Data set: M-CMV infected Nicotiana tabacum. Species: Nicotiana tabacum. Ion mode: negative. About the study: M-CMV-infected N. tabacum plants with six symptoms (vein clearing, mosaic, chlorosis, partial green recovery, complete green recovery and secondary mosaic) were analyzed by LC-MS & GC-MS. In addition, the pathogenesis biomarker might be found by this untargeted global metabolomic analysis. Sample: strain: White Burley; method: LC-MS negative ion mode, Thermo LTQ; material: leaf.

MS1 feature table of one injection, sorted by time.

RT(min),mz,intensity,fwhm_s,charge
4.50,369.0,8.0e2,5,-
4.50,732.8,7.0e2,10,-
4.50,726.4,7.0e2,9,-
4.50,407.2,7.0e2,4,-
4.51,801.4,2.2e3,1,1
4.51,499.3,2.2e3,3,-
4.51,498.4,1.4e3,3,-
4.51,570.2,8.6e2,4,-
4.51,481.3,8.3e2,7,-
4.51,533.3,7.8e2,7,-
4.51,559.7,7.7e2,4,-
4.51,619.5,7.7e2,3,-
4.51,317.0,7.0e2,9,-
4.52,250.3,2.9e3,5,-
4.52,620.3,1.1e3,2,-
4.52,460.3,8.8e2,3,-
4.52,674.8,7.5e2,3,-
4.52,537.3,3.8e3,3,1
4.52,851.5,2.6e3,2,-
4.52,620.9,1.3e3,4,-
4.52,417.2,1.2e3,5,-
4.52,434.6,1.1e3,6,-
4.52,622.5,9.0e2,4,-
4.52,347.2,7.7e2,10,-
4.52,501.5,7.6e2,4,-
4.52,637.8,7.2e2,7,-
4.52,289.3,6.9e2,3,-
4.53,465.4,1.9e3,2,1
4.53,643.4,1.3e3,3,-
4.53,258.8,9.3e2,9,-
4.53,564.1,6.9e2,4,-
4.54,280.6,1.4e3,5,-
4.54,489.1,1.4e3,2,1
4.54,333.2,1.3e3,3,-
4.54,616.2,7.3e2,10,-
4.55,86.3,2.3e3,3,-
4.55,361.2,2.1e3,2,1
4.55,357.4,1.8e3,5,1
4.55,372.7,1.7e3,14,-
4.55,277.2,1.3e3,3,-
4.55,625.0,1.1e3,3,-
4.55,500.5,7.7e2,3,-
4.55,364.5,7.2e2,17,-
4.56,160.2,1.9e3,7,-
4.56,343.3,1.1e3,7,-
4.56,505.1,9.7e2,6,-
4.56,541.0,9.2e2,4,-
4.56,645.4,8.4e2,4,-
4.56,488.7,8.3e2,5,-
4.56,403.1,8.0e2,10,-
4.56,738.7,7.7e2,4,-
4.57,771.5,3.1e3,2,1
4.57,587.2,9.1e2,4,-
4.57,378.9,8.2e2,8,-
4.57,325.2,5.1e3,2,1
4.57,519.4,4.4e3,3,1
4.57,524.1,2.2e3,3,1
4.57,178.2,1.8e3,6,-
4.57,446.9,1.4e3,4,-
4.57,267.0,1.4e3,22,-
4.57,350.7,1.2e3,13,-
4.57,390.6,8.8e2,10,-
4.57,372.2,8.8e2,5,-
4.57,483.3,8.4e2,9,-
4.58,568.9,2.7e3,2,-
4.58,965.4,1.8e3,4,-
4.58,447.4,1.3e3,3,1
4.58,666.7,1.2e3,2,-
4.58,724.4,9.2e2,2,-
4.58,642.7,8.0e2,4,-
4.58,349.2,7.8e2,6,-
4.58,803.7,7.8e2,7,-
4.58,419.3,7.7e2,17,-
4.59,523.3,3.4e3,3,-
4.59,305.1,2.2e3,3,-
4.59,453.3,1.8e3,3,-
4.59,451.3,1.3e3,6,-
4.59,560.9,9.5e2,9,-
4.59,730.5,9.4e2,5,-
4.59,777.4,8.8e2,2,-
4.59,845.8,7.8e2,7,-
4.59,412.7,7.2e2,8,-
4.60,264.3,1.2e3,13,-
4.60,385.1,1.2e3,14,-
4.60,646.5,8.6e2,12,-
4.60,590.3,7.8e2,8,-
4.60,548.2,7.5e2,3,-
4.60,597.2,7.1e2,3,-
4.61,478.7,9.2e2,9,-
4.61,391.0,8.7e2,14,-
4.61,418.7,7.8e2,9,-
4.61,731.3,7.4e2,13,-
4.61,266.6,1.4e3,5,-
4.61,350.5,1.3e3,3,-
4.61,539.3,1.0e3,9,-
4.61,628.8,9.1e2,6,-
4.61,462.6,8.5e2,3,-
4.61,278.6,7.2e2,3,-
4.61,691.2,7.2e2,4,-
4.62,535.2,1.5e3,5,-
4.62,563.3,1.4e3,11,-
4.62,287.0,8.0e2,9,-
4.62,553.3,7.6e2,8,-
4.62,477.4,7.6e2,4,-
4.62,701.4,7.1e2,6,-
4.62,497.1,6.9e2,5,-
4.63,433.3,3.2e3,3,1
4.63,370.9,1.1e3,6,-
4.63,601.3,8.9e2,2,1
4.63,564.4,8.8e2,9,-
4.63,431.2,8.2e2,6,-
4.63,663.5,7.9e2,16,-
4.63,638.5,7.8e2,7,-
4.63,695.0,6.9e2,4,-
4.63,756.6,6.9e2,2,-
4.64,583.0,2.3e3,3,-
4.64,325.3,1.7e3,2,-
4.64,356.4,1.6e3,6,-
4.64,359.4,1.4e3,4,-
4.64,405.1,1.2e3,6,-
4.64,220.3,1.1e3,28,-
4.64,344.5,8.4e2,4,-
4.64,567.3,7.0e2,5,-
4.65,355.3,1.6e3,2,-
4.65,291.3,1.5e3,2,-
4.65,395.2,1.4e3,3,-
4.65,289.1,1.4e3,4,-
4.65,261.0,9.8e2,11,-
4.65,290.3,8.8e2,2,-
4.65,258.5,8.4e2,3,-
4.65,402.9,7.2e2,3,-
4.65,423.1,7.0e2,5,-
4.65,197.1,1.7e3,2,-
4.65,361.3,1.7e3,2,-
4.65,323.2,1.5e3,4,-
4.65,427.1,9.9e2,3,-
4.65,582.4,8.6e2,10,-
4.65,681.6,8.3e2,4,-
4.65,369.3,7.7e2,6,-
4.65,644.9,7.6e2,6,-
4.65,381.1,7.5e2,11,-
4.65,365.0,6.9e2,2,-
4.66,705.2,1.2e3,2,-
4.66,272.3,1.1e3,13,-
4.66,421.3,1.0e3,9,-
4.66,585.2,1.0e3,11,-
4.67,775.1,2.5e3,1,1
4.67,277.2,1.4e3,3,-
4.67,543.4,1.2e3,4,1
4.67,222.2,1.0e3,9,-
4.67,176.3,9.2e2,8,-
4.67,426.4,8.3e2,4,-
4.67,606.2,7.5e2,6,-
4.67,259.0,7.3e2,6,-
4.68,356.8,2.3e3,12,-
4.68,111.1,2.1e3,9,-
4.68,351.1,1.5e3,7,-
4.68,575.4,1.5e3,2,1
4.68,393.0,1.5e3,2,-
4.68,578.5,1.1e3,4,-
4.68,478.5,1.1e3,10,-
4.68,314.6,1.1e3,7,-
4.68,489.5,1.0e3,7,-
4.68,378.8,9.8e2,4,-
4.68,718.3,9.3e2,4,-
4.69,747.4,2.8e3,2,1
4.69,623.1,1.1e3,8,-
4.69,477.0,9.3e2,2,-
4.69,709.4,8.2e2,4,-
4.69,364.8,8.1e2,3,-
4.69,450.9,7.4e2,5,-
4.69,577.5,7.2e2,4,-
4.69,729.2,7.1e2,5,-
4.69,627.3,6.9e2,13,-
4.69,334.7,1.9e3,17,-
4.69,597.6,1.6e3,5,1
4.69,280.5,1.2e3,11,-
4.69,607.2,1.0e3,4,-
4.69,348.7,6.9e2,6,-
4.70,699.1,3.0e3,1,-
4.70,334.5,2.0e3,11,-
4.70,217.1,1.1e3,2,-
4.70,684.6,1.1e3,9,-
4.70,516.6,9.6e2,7,-
4.70,518.3,8.9e2,9,-
4.70,463.1,8.6e2,8,-
4.70,670.7,7.8e2,3,-
4.70,458.6,7.7e2,7,-
4.70,339.3,7.6e2,4,-
4.70,678.5,7.1e2,5,-
4.70,663.1,7.1e2,8,-
4.71,271.0,2.4e3,3,-
4.71,239.0,2.3e3,3,-
4.71,483.1,1.1e3,3,-
4.71,559.2,9.7e2,3,-
4.71,459.5,9.3e2,9,-
4.71,605.3,8.8e2,8,-
4.71,630.4,8.2e2,6,-
4.71,658.9,7.8e2,6,-
4.71,682.5,7.4e2,7,-
